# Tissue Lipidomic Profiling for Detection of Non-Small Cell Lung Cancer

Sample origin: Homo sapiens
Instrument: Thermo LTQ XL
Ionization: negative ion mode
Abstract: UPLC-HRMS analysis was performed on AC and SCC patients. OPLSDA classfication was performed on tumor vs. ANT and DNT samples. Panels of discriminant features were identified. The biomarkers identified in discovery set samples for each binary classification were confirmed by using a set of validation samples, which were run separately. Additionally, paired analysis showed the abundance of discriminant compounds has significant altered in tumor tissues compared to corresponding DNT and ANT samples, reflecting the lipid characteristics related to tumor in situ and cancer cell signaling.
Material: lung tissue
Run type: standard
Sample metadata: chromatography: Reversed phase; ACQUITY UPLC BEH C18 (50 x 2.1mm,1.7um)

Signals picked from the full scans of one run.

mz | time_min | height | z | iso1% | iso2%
471.984 | 17.64 | 6.1e4 | - | - | -
550.025 | 17.66 | 6.7e4 | - | - | -
181.080 | 17.68 | 2.2e5 | - | - | -
102.955 | 17.68 | 1.7e5 | - | - | -
310.090 | 17.68 | 6.1e4 | - | - | -
156.980 | 17.70 | 6.1e4 | - | - | -
139.006 | 17.71 | 3.1e5 | - | - | -
181.063 | 17.71 | 3.0e5 | - | - | -
127.037 | 17.71 | 6.8e4 | - | - | -
181.085 | 17.73 | 6.5e4 | - | - | -
163.060 | 17.77 | 1.7e6 | - | - | -
520.991 | 17.77 | 8.6e4 | - | - | -
146.024 | 17.83 | 6.2e5 | - | - | -
453.089 | 17.83 | 7.6e4 | - | - | -
126.904 | 17.85 | 1.6e6 | - | - | -
508.014 | 17.85 | 6.0e4 | - | - | -
327.071 | 17.87 | 8.3e4 | - | - | -
